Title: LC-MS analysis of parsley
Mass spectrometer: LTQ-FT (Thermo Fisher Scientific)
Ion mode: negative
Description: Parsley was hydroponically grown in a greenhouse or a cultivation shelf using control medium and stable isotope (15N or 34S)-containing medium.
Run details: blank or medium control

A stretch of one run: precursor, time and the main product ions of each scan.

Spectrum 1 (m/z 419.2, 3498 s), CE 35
145.0,42
199.3,51
215.1,63
337.5,126
350.8,71
355.2,661
373.2,999
374.9,98
375.7,41
379.1,33
383.9,99
389.2,40
399.3,40
401.0,125

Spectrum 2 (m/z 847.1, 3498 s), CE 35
767.9,867
774.1,397
793.6,214
800.0,191
800.8,999
802.1,128
814.7,284
827.7,72
829.1,386
838.0,684

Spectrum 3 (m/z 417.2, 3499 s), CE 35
160.6,35
163.0,45
298.9,44
303.3,90
321.2,104
335.6,87
337.4,69
346.3,150
347.1,101
353.3,526
371.1,999
371.9,73
372.9,63
399.1,186

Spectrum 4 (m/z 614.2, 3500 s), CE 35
238.1,305
362.3,247
406.2,184
419.3,806
491.3,559
510.2,392
551.9,685
568.3,826
571.3,287
584.9,275
591.9,239
596.4,999
597.1,217
605.6,408

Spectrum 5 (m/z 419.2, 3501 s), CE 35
174.9,20
232.0,20
322.9,28
337.4,33
351.2,23
352.1,30
355.2,403
356.0,50
373.1,999
383.4,43
384.2,76
396.7,33
401.1,33
413.2,21

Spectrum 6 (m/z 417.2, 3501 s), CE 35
227.1,162
267.2,145
335.2,90
341.6,211
345.4,67
353.1,836
355.4,92
370.6,203
371.2,999
373.2,251
379.1,79
380.3,72
381.5,211
399.2,197

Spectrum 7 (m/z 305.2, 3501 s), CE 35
175.0,48
193.2,11
194.3,12
209.1,47
227.2,64
243.2,129
245.0,15
259.0,26
260.8,28
269.1,60
285.2,12
287.2,999
288.0,20
289.5,28

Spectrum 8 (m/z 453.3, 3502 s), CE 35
151.0,81
182.9,78
271.1,64
306.8,75
319.4,111
366.1,58
407.3,999
409.2,448
414.9,89
431.0,60
433.1,52
435.0,132
436.1,74
443.7,97

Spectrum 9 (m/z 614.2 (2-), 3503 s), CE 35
370.1,999
395.5,456
439.5,242
456.2,361
540.3,300
546.5,485
568.3,468
570.9,570
576.0,729
590.9,278
592.0,427
596.0,639
597.2,327
598.0,528

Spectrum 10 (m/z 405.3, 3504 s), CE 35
293.2,33
305.2,37
309.1,41
315.1,52
337.0,32
341.4,344
343.1,45
349.0,22
351.4,23
359.2,999
362.0,36
369.4,27
370.1,39
387.1,170

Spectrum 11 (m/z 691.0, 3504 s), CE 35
382.1,386
455.9,711
560.4,319
563.1,965
595.1,575
627.0,447
628.2,617
642.5,747
643.4,558
644.2,639
645.1,336
668.7,482
673.3,999
690.8,410

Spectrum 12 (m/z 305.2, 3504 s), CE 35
175.0,36
191.4,11
193.3,24
209.1,18
227.2,55
243.2,88
258.9,49
260.8,36
269.1,97
271.1,21
286.3,34
287.2,999
299.2,10

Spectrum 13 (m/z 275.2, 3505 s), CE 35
257.2,999
259.2,32

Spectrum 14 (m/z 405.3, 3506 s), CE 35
317.7,12
341.3,319
342.4,19
344.1,55
345.2,15
359.2,999
359.9,36
361.1,24
370.2,33
386.8,30
387.4,52
389.0,13
391.3,12
396.0,32

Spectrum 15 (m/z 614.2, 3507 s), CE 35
284.2,105
375.4,409
387.3,77
480.2,280
488.4,622
521.1,847
523.7,87
528.0,144
530.0,163
531.6,480
568.1,999
578.5,105
583.4,374
586.2,517

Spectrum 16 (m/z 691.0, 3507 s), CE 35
267.4,309
360.2,117
367.4,231
489.4,311
496.2,155
542.3,138
554.8,238
568.4,420
576.2,150
645.1,110
654.9,374
671.4,999
675.0,361
690.8,853

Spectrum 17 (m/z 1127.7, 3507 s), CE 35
861.7,347
1019.9,105
1059.5,275
1084.0,361
1098.2,265
1106.5,745
1119.0,999

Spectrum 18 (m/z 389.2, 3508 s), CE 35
227.1,70
289.3,80
321.0,113
325.3,62
343.1,484
345.3,86
346.2,62
351.2,87
353.4,87
355.2,91
361.2,230
371.1,999
372.2,72
374.5,70

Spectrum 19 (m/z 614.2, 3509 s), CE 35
236.1,504
406.0,331
422.9,352
517.6,418
525.8,702
559.7,481
562.4,246
565.1,235
567.4,652
585.9,256
595.2,597
595.9,999
596.9,845
605.2,873

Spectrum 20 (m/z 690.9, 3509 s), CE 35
318.3,124
414.7,62
472.6,111
475.0,132
594.6,144
599.6,153
607.2,56
622.8,110
626.5,90
644.8,676
646.5,115
664.3,91
669.3,53
672.9,999

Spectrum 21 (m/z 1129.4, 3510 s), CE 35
1110.8,999

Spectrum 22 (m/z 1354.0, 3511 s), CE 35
1317.6,999

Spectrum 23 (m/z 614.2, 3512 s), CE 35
315.2,192
398.1,289
525.8,228
529.6,177
533.1,208
546.4,460
552.5,137
568.0,482
570.3,360
576.1,294
578.7,185
595.9,999
596.6,238
611.0,113

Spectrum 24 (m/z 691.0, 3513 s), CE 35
280.9,129
287.1,102
301.2,187
574.1,305
601.8,58
624.9,345
629.8,252
644.9,389
645.7,98
646.8,193
658.8,243
672.8,999
674.0,238
689.0,135

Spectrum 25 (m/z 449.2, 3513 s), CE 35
319.3,158
349.4,185
371.2,185
381.0,264
402.6,148
403.2,293
404.3,999
405.1,152
406.0,176
412.1,165
412.9,529
414.2,857
429.4,490
431.1,469

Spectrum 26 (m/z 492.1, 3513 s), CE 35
406.9,60
413.1,32
417.7,28
426.4,35
445.4,299
446.4,195
454.3,652
455.3,313
456.3,999
460.4,32
468.7,24
474.4,37
475.1,82
482.3,35

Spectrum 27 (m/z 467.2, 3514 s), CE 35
320.9,447
371.2,280
382.0,121
421.1,999
422.2,386
423.1,128
424.2,146
429.6,248
431.3,293
447.9,154
448.8,434
449.4,485
450.1,170
458.5,193

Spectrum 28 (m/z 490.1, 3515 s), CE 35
200.7,18
360.7,20
389.3,30
393.5,25
399.3,21
444.5,70
445.6,43
452.7,42
454.2,999
459.5,20
462.0,19
470.5,22
471.7,32
472.6,21

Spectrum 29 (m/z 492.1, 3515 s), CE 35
401.4,25
407.2,74
412.3,25
424.8,16
429.2,24
445.4,198
446.5,84
448.2,19
454.3,435
455.2,272
456.3,999
473.2,49
474.2,40
475.3,13

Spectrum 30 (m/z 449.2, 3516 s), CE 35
279.1,189
303.2,226
353.1,187
359.2,186
360.7,152
365.1,166
385.2,140
403.3,999
405.0,257
413.3,201
414.1,140
421.6,120
430.9,955
432.3,233
